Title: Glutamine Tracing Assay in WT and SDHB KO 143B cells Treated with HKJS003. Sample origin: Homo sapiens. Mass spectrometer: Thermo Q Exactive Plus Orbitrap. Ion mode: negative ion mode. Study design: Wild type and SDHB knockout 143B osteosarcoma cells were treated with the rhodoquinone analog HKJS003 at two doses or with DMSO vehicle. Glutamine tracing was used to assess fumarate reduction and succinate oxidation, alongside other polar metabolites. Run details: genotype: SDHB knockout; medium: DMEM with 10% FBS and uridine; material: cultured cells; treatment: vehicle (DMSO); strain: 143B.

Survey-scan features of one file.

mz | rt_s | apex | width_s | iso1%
168.041 | 834 | 9.9e4 | 15 | -
156.041 | 834 | 8.1e4 | 22 | -
131.043 | 834 | 8.1e4 | 7 | -
141.066 | 834 | 7.2e4 | 48 | -
215.057 | 834 | 6.7e4 | 42 | -
124.014 | 834 | 6.5e4 | 6 | -
206.068 | 834 | 6.3e4 | 33 | -
88.003 | 834 | 6.3e4 | 15 | -
96.044 | 834 | 6.0e4 | 42 | -
196.928 | 834 | 5.7e4 | 23 | -
130.050 | 834 | 5.6e4 | 16 | -
125.071 | 834 | 5.6e4 | 7 | -
146.071 | 835 | 3.1e5 | 23 | -
174.067 | 835 | 2.2e5 | 38 | -
160.062 | 835 | 1.9e5 | 22 | -
165.077 | 835 | 1.5e5 | 65 | -
104.024 | 835 | 1.5e5 | 15 | -
190.062 | 835 | 1.2e5 | 17 | -
148.062 | 835 | 1.1e5 | 23 | -
164.065 | 835 | 8.0e4 | 16 | -
136.014 | 835 | 7.4e4 | 7 | -
178.073 | 835 | 7.4e4 | 28 | -
180.041 | 835 | 6.8e4 | 16 | -
139.014 | 835 | 6.7e4 | 15 | -
149.082 | 835 | 6.1e4 | 10 | -
92.013 | 835 | 5.9e4 | 15 | -
207.052 | 835 | 5.1e4 | 6 | -
94.003 | 837 | 3.4e5 | 9 | -
117.020 | 837 | 2.6e5 | 20 | -
159.030 | 837 | 1.8e5 | 38 | -
211.073 | 837 | 1.5e5 | 13 | -
176.057 | 837 | 1.3e5 | 16 | -
97.003 | 837 | 1.3e5 | 13 | -
255.100 | 837 | 1.3e5 | 22 | -
118.004 | 837 | 1.2e5 | 9 | -
207.088 | 837 | 1.1e5 | 10 | -
132.039 | 837 | 1.1e5 | 17 | -
119.035 | 837 | 1.0e5 | 15 | -
79.029 | 837 | 1.0e5 | 15 | -
170.046 | 837 | 1.0e5 | 23 | -
109.003 | 837 | 1.0e5 | 9 | -
242.105 | 837 | 9.9e4 | 39 | -
197.058 | 837 | 9.0e4 | 9 | -
187.073 | 837 | 8.6e4 | 7 | -
201.089 | 837 | 8.2e4 | 22 | -
212.057 | 837 | 8.1e4 | 33 | -
93.045 | 837 | 7.6e4 | 13 | -
135.038 | 837 | 7.5e4 | 42 | -
144.019 | 837 | 7.5e4 | 28 | -
227.068 | 837 | 7.1e4 | 15 | -
160.070 | 837 | 6.7e4 | 13 | -
158.054 | 837 | 6.6e4 | 12 | -
234.100 | 837 | 6.4e4 | 10 | -
192.089 | 837 | 6.3e4 | 9 | -
186.067 | 837 | 6.1e4 | 7 | -
181.051 | 837 | 6.0e4 | 6 | -
106.048 | 837 | 5.9e4 | 30 | -
137.071 | 837 | 5.8e4 | 7 | -
140.965 | 837 | 5.8e4 | 75 | -
215.068 | 837 | 5.7e4 | 29 | -
121.003 | 837 | 5.7e4 | 6 | -
245.079 | 837 | 5.7e4 | 6 | -
174.030 | 837 | 5.5e4 | 6 | -
188.082 | 837 | 5.4e4 | 9 | -
163.070 | 837 | 5.4e4 | 9 | -
119.043 | 837 | 5.3e4 | 12 | -
196.910 | 838 | 6.2e4 | 25 | -
161.913 | 840 | 7.1e4 | 147 | -
72.992 | 844 | 5.4e4 | 10 | -
95.060 | 844 | 5.1e4 | 16 | -
136.891 | 846 | 6.1e4 | 20 | -
84.027 | 848 | 5.1e4 | 12 | -
117.020 | 850 | 1.3e5 | 7 | -
133.065 | 851 | 6.4e4 | 26 | -
94.003 | 857 | 3.8e5 | 7 | -
117.020 | 857 | 2.8e5 | 6 | -
150.030 | 857 | 2.7e5 | 77 | -
132.019 | 857 | 1.9e5 | 20 | -
137.046 | 857 | 1.7e5 | 25 | -
162.078 | 857 | 1.7e5 | 17 | -
162.030 | 857 | 1.4e5 | 67 | -
143.036 | 857 | 1.3e5 | 32 | -
84.019 | 857 | 1.3e5 | 32 | -
123.030 | 857 | 1.2e5 | 9 | -
79.029 | 857 | 1.1e5 | 32 | -
219.088 | 857 | 1.1e5 | 65 | -
149.054 | 857 | 1.1e5 | 42 | -
94.040 | 857 | 1.0e5 | 35 | -
192.077 | 857 | 9.1e4 | 25 | -
220.084 | 857 | 8.9e4 | 6 | -
182.056 | 857 | 8.2e4 | 17 | -
201.089 | 857 | 7.9e4 | 42 | -
174.041 | 857 | 7.7e4 | 16 | -
109.003 | 857 | 7.6e4 | 15 | -
180.041 | 857 | 7.5e4 | 15 | -
146.046 | 857 | 7.3e4 | 12 | -
153.066 | 857 | 7.1e4 | 49 | -
218.104 | 857 | 6.9e4 | 19 | -
164.057 | 857 | 6.7e4 | 16 | -
168.077 | 857 | 6.6e4 | 10 | -
